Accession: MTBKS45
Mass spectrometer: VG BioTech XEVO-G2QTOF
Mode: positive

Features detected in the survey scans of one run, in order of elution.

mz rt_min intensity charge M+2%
174.129 12.49 5.2e2 - -
251.186 12.49 3.3e2 - -
409.268 12.49 3.0e2 - -
257.138 12.49 2.8e2 - -
271.978 12.49 4.5e2 - -
234.025 12.49 3.8e2 - -
215.127 12.49 6.0e2 - -
232.016 12.49 3.9e2 - -
354.285 12.49 3.3e2 - -
122.924 12.50 3.2e2 - -
182.188 12.50 3.2e2 - -
174.128 12.50 5.2e2 - -
422.301 12.50 3.1e2 - -
368.305 12.51 5.6e2 - -
391.283 12.51 2.7e2 - -
229.142 12.51 5.8e2 - -
171.148 12.51 5.3e2 - -
215.123 12.52 5.4e2 - -
429.240 12.52 5.4e2 - -
422.305 12.52 2.9e2 - -
196.066 12.52 2.8e2 - -
368.300 12.53 4.1e2 - -
182.187 12.53 3.6e2 - -
271.975 12.53 3.2e2 - -
206.886 12.53 2.8e2 - -
238.201 12.53 2.7e2 - -
158.094 12.53 2.9e2 - -
375.215 12.54 6.5e2 - -
354.282 12.54 3.5e2 - -
122.924 12.54 3.6e2 - -
130.161 12.54 3.5e2 - -
368.303 12.55 4.9e2 - -
289.142 12.55 4.2e2 - -
338.340 12.55 3.5e2 - -
174.128 12.55 4.4e2 - -
174.126 12.56 3.6e2 - -
249.206 12.56 4.3e2 - -
368.298 12.56 3.8e2 - -
271.976 12.56 3.0e2 - -
204.024 12.56 4.0e2 - -
104.107 12.56 3.6e2 - -
273.169 12.57 6.1e2 - -
233.079 12.57 5.6e2 - -
429.239 12.57 4.7e2 - -
289.140 12.57 4.1e2 - -
723.470 12.57 2.7e2 - -
105.954 12.57 5.0e2 - -
215.133 12.57 3.1e2 - -
249.208 12.57 3.0e2 - -
171.149 12.58 5.0e2 - -
249.213 12.58 2.8e2 - -
236.027 12.58 5.6e2 - -
192.989 12.58 4.6e2 - -
130.159 12.58 5.6e2 - -
170.096 12.58 5.0e2 - -
231.103 12.58 4.4e2 - -
206.019 12.58 3.9e2 - -
102.130 12.58 3.8e2 - -
158.097 12.59 3.2e2 - -
465.332 12.59 3.4e2 - -
289.142 12.59 3.5e2 - -
236.031 12.59 4.7e2 - -
290.076 12.60 3.8e2 - -
465.341 12.60 3.1e2 - -
262.182 12.60 3.0e2 - -
289.148 12.60 4.6e2 - -
371.256 12.60 3.3e2 - -
196.066 12.60 3.7e2 - -
279.097 12.61 6.1e2 - -
368.300 12.61 3.2e2 - -
245.116 12.61 6.3e2 - -
315.180 12.62 3.0e2 - -
233.082 12.62 3.5e2 - -
287.160 12.62 5.9e2 - -
217.105 12.62 5.5e2 - -
139.914 12.62 4.3e2 - -
359.238 12.62 3.1e2 - -
289.138 12.63 3.0e2 - -
173.079 12.63 3.2e2 - -
245.119 12.63 5.2e2 - -
359.239 12.63 3.8e2 - -
105.956 12.63 2.7e2 - -
287.166 12.64 6.5e2 - -
204.018 12.64 2.9e2 - -
547.358 12.64 3.1e2 - -
170.099 12.64 2.8e2 - -
171.150 12.65 3.7e2 - -
429.237 12.65 5.4e2 - -
233.079 12.65 3.5e2 - -
274.877 12.65 2.9e2 - -
234.020 12.65 3.3e2 - -
139.915 12.66 5.0e2 - -
103.955 12.66 3.0e2 - -
215.124 12.66 4.8e2 - -
274.872 12.66 3.6e2 - -
231.097 12.66 3.4e2 - -
174.129 12.67 4.2e2 - -
327.197 12.67 2.7e2 - -
262.182 12.67 2.7e2 - -
233.081 12.68 4.3e2 - -
258.899 12.68 3.0e2 - -
271.978 12.68 2.8e2 - -
274.872 12.69 5.1e2 - -
503.341 12.69 2.7e2 - -
249.207 12.69 3.6e2 - -
174.126 12.69 2.7e2 - -
229.141 12.69 4.5e2 - -
231.101 12.70 4.7e2 - -
231.105 12.70 4.2e2 - -
124.922 12.70 2.9e2 - -
190.914 12.70 4.9e2 - -
422.308 12.70 3.0e2 - -
229.138 12.70 5.2e2 - -
429.246 12.71 5.2e2 - -
415.281 12.71 2.9e2 - -
223.876 12.71 2.8e2 - -
422.302 12.71 3.3e2 - -
258.901 12.72 4.0e2 - -
290.847 12.72 5.6e2 - -
273.168 12.72 5.6e2 1 -
190.916 12.72 3.4e2 - -
101.071 12.73 5.5e2 - -
231.099 12.73 4.7e2 - -
510.777 12.73 3.0e2 - -
422.302 12.73 2.9e2 - -
233.079 12.73 3.7e2 - -
171.151 12.73 4.0e2 - -
170.096 12.73 2.9e2 - -
112.084 12.73 2.8e2 - -
290.852 12.74 5.1e2 - -
694.504 12.74 2.8e2 - -
280.250 12.75 3.5e2 - -
751.522 12.75 2.7e2 - -
249.206 12.75 5.9e2 - -
422.308 12.75 5.1e2 - -
391.281 12.75 3.0e2 - -
171.149 12.76 3.5e2 - -
701.406 12.76 3.7e2 - -
290.849 12.76 6.1e2 - -
190.912 12.76 5.5e2 - -
422.303 12.76 5.1e2 - -
764.533 12.76 3.1e2 - -
338.343 12.76 2.8e2 - -
429.244 12.76 5.6e2 - -
750.526 12.76 3.7e2 - -
279.095 12.76 6.2e2 - -
375.209 12.76 3.5e2 - -
231.101 12.77 5.1e2 - -
375.217 12.77 4.4e2 - -
206.889 12.77 5.7e2 - -
249.208 12.77 5.6e2 - -
289.143 12.77 5.2e2 - -
171.152 12.77 3.6e2 - -
429.240 12.77 6.0e2 - -
233.080 12.77 3.8e2 - -
186.017 12.78 5.3e2 - -
190.981 12.78 4.5e2 - -
182.028 12.78 4.5e2 - -
158.095 12.78 4.5e2 - -
103.955 12.78 4.0e2 - -
101.965 12.78 3.8e2 - -
127.968 12.78 3.2e2 - -
147.953 12.78 5.5e2 - -
182.022 12.78 4.7e2 - -
218.046 12.78 2.7e2 - -
195.122 12.78 6.4e2 - -
167.523 12.78 3.5e2 - -
151.034 12.79 5.1e2 - -
116.071 12.79 5.0e2 - -
147.079 12.79 4.4e2 - -
334.915 12.79 2.7e2 - -
132.532 12.79 5.3e2 - -
332.917 12.79 4.8e2 - -
313.903 12.79 4.3e2 - -
116.068 12.79 2.9e2 - -
273.899 12.79 2.7e2 - -
158.001 12.79 2.7e2 - -
202.997 12.79 5.6e2 - -
303.895 12.79 5.0e2 - -
151.039 12.79 4.5e2 - -
250.865 12.79 4.1e2 - -
332.911 12.79 4.1e2 - -
345.923 12.79 4.1e2 - -
159.004 12.79 3.8e2 - -
274.904 12.79 3.5e2 - -
179.994 12.79 2.9e2 - -
115.964 12.79 6.5e2 - -
147.076 12.79 6.4e2 - -
354.932 12.79 4.6e2 - -
287.895 12.79 4.3e2 - -
248.864 12.79 4.1e2 - -
158.986 12.79 4.1e2 - -
263.895 12.79 4.0e2 - -
103.958 12.79 3.3e2 - -
303.905 12.79 3.1e2 - -
102.034 12.79 5.6e2 - -
167.014 12.79 4.1e2 - -
244.023 12.79 4.0e2 - -
343.921 12.79 3.2e2 - -
113.517 12.79 3.0e2 - -
261.899 12.79 2.8e2 - -
272.911 12.79 2.8e2 - -
201.976 12.80 6.5e2 - -
288.947 12.80 4.5e2 - -
125.986 12.80 4.2e2 - -
278.903 12.80 3.6e2 - -
149.966 12.80 3.0e2 - -
180.993 12.80 4.9e2 - -
272.887 12.80 4.1e2 - -
341.920 12.80 3.7e2 - -
200.970 12.80 3.7e2 - -
313.919 12.80 3.0e2 - -
187.961 12.80 5.1e2 - -
138.971 12.80 3.4e2 - -
203.972 12.80 3.1e2 - -
196.996 12.80 3.1e2 - -
199.976 12.80 2.9e2 - -
225.987 12.80 2.7e2 - -
145.930 12.80 4.7e2 - -
108.963 12.80 3.6e2 - -
125.967 12.80 3.4e2 - -
494.807 12.80 3.1e2 - -
117.960 12.81 3.9e2 - -
221.995 12.81 3.7e2 - -
153.996 12.81 3.4e2 - -
130.006 12.81 3.3e2 - -
158.003 12.81 6.4e2 - -
271.893 12.81 6.1e2 - -
167.997 12.81 3.9e2 - -
117.934 12.81 3.2e2 - -
145.932 12.81 4.3e2 - -
125.965 12.81 3.6e2 - -
145.986 12.81 3.0e2 - -
285.893 12.81 3.1e2 - -
165.983 12.82 4.3e2 - -
153.983 12.82 6.3e2 - -
184.961 12.82 5.3e2 - -
187.959 12.82 4.8e2 - -
153.011 12.82 3.3e2 - -
201.004 12.82 4.5e2 - -
200.975 12.82 4.2e2 - -
247.945 12.82 3.3e2 - -
302.896 12.82 4.0e2 - -
172.975 12.82 2.9e2 - -
181.992 12.83 3.7e2 - -
224.992 12.83 4.8e2 - -
117.937 12.83 2.8e2 - -
149.957 12.83 6.2e2 - -
138.995 12.83 5.7e2 - -
140.956 12.83 3.6e2 - -
227.983 12.83 3.1e2 - -
142.966 12.83 2.7e2 - -
241.882 12.83 3.1e2 - -
298.903 12.83 2.9e2 - -
137.965 12.84 5.0e2 - -
167.999 12.84 3.4e2 - -
341.912 12.84 2.8e2 - -
304.892 12.84 6.3e2 - -
130.008 12.84 4.0e2 - -
181.986 12.84 2.8e2 - -
224.989 12.84 5.5e2 - -
148.470 12.84 4.0e2 - -
114.972 12.84 3.3e2 - -
271.892 12.84 6.1e2 - -
148.474 12.84 4.6e2 - -
145.986 12.84 2.9e2 - -
258.863 12.84 2.8e2 - -
156.988 12.84 3.4e2 - -
142.959 12.85 4.7e2 - -
301.888 12.85 4.5e2 - -
201.007 12.85 2.7e2 - -
143.960 12.85 5.9e2 - -
127.460 12.85 4.7e2 - -
180.990 12.85 6.4e2 - -
141.980 12.85 3.8e2 - -
128.970 12.85 2.7e2 - -
146.973 12.85 4.1e2 - -
111.524 12.85 5.4e2 - -
302.901 12.85 4.6e2 - -
144.980 12.85 3.2e2 - -
155.992 12.85 3.4e2 - -
301.893 12.86 4.6e2 - -
143.965 12.86 3.2e2 - -
256.893 12.86 3.2e2 - -
276.896 12.86 2.7e2 - -
341.922 12.86 3.9e2 - -
168.482 12.86 2.9e2 - -
112.956 12.86 3.5e2 - -
258.865 12.86 3.5e2 - -
241.885 12.87 4.7e2 - -
117.934 12.87 4.0e2 - -
183.962 12.87 2.9e2 - -
146.977 12.87 4.0e2 - -
294.863 12.87 2.7e2 - -
114.965 12.87 3.6e2 - -
276.899 12.88 3.8e2 - -
111.984 12.88 5.6e2 - -
155.997 12.88 2.7e2 - -
148.471 12.88 5.1e2 - -
190.969 12.88 2.8e2 - -
131.931 12.88 5.6e2 - -
149.986 12.88 4.2e2 - -
170.470 12.88 6.0e2 - -
173.959 12.88 2.7e2 - -
144.984 12.89 5.0e2 - -
160.953 12.89 3.1e2 - -
197.981 12.89 4.8e2 - -
320.874 12.89 4.7e2 - -
186.987 12.89 3.1e2 - -
149.954 12.89 3.0e2 - -
109.523 12.89 2.9e2 - -
529.814 12.90 4.7e2 - -
141.984 12.90 2.8e2 - -
175.952 12.90 4.6e2 - -
241.889 12.90 2.9e2 - -
273.896 12.90 2.8e2 - -
200.977 12.90 5.7e2 - -
512.821 12.90 5.1e2 1 -
187.959 12.91 4.3e2 - -
153.985 12.91 3.9e2 - -
112.953 12.91 2.7e2 - -
176.972 12.92 3.6e2 - -
158.003 12.92 6.2e2 - -
142.957 12.92 4.5e2 - -
184.960 12.92 3.2e2 - -
246.862 12.92 4.8e2 - -
167.999 12.92 4.2e2 - -
276.902 12.92 3.1e2 - -
304.892 12.92 6.0e2 - -
139.986 12.92 4.0e2 - -
165.982 12.92 2.8e2 - -
236.938 12.92 2.9e2 - -
152.995 12.93 3.5e2 - -
127.458 12.93 3.1e2 - -
153.982 12.93 3.0e2 - -
259.890 12.93 4.3e2 - -
276.892 12.93 3.7e2 - -
128.970 12.93 3.3e2 - -
206.435 12.93 3.8e2 - -
148.472 12.93 4.5e2 - -
140.996 12.93 3.4e2 - -
256.893 12.93 3.3e2 - -
146.974 12.94 5.0e2 - -
276.899 12.94 4.8e2 - -
145.934 12.94 4.3e2 - -
512.826 12.94 3.0e2 - -
246.866 12.94 4.5e2 - -
180.987 12.95 6.2e2 - -
299.920 12.95 3.1e2 - -
138.997 12.95 3.8e2 - -
259.893 12.95 3.4e2 - -
201.000 12.95 5.5e2 - -
117.936 12.95 3.6e2 - -
206.439 12.95 2.8e2 - -
109.524 12.95 2.7e2 - -
111.969 12.95 3.7e2 - -
112.518 12.95 2.9e2 - -
176.973 12.96 4.6e2 - -
186.981 12.96 4.5e2 - -
155.993 12.96 4.0e2 - -
184.962 12.96 3.2e2 - -
304.891 12.96 5.4e2 - -
408.784 12.96 3.2e2 - -
158.002 12.96 3.8e2 - -
271.899 12.96 2.9e2 - -
195.991 12.97 5.4e2 - -
276.903 12.97 3.9e2 - -
246.862 12.97 3.9e2 - -
167.998 12.97 3.6e2 - -
156.990 12.97 3.1e2 - -
146.977 12.97 2.7e2 - -
180.991 12.97 5.8e2 - -
206.435 12.97 4.7e2 - -
178.994 12.98 3.1e2 - -
140.996 12.98 3.5e2 - -
408.787 12.98 2.9e2 - -
304.896 12.98 3.5e2 - -
137.966 12.98 2.9e2 - -
276.898 12.98 3.3e2 - -
145.932 12.98 3.3e2 - -
170.470 12.98 2.7e2 - -
149.959 12.99 3.9e2 - -
180.988 12.99 3.9e2 - -
206.433 12.99 3.0e2 - -
142.959 12.99 6.0e2 - -
186.985 12.99 3.4e2 - -
155.990 12.99 2.7e2 - -
114.969 12.99 3.1e2 - -
176.971 12.99 3.5e2 - -
148.474 12.99 3.1e2 - -
180.991 13.00 4.6e2 - -
128.972 13.00 4.0e2 - -
111.522 13.00 4.2e2 - -
276.907 13.00 3.0e2 - -
200.996 13.01 5.8e2 - -
195.993 13.01 3.9e2 - -
241.888 13.01 2.8e2 - -
139.964 13.01 6.2e2 - -
303.882 13.01 2.7e2 - -
111.969 13.01 3.1e2 - -
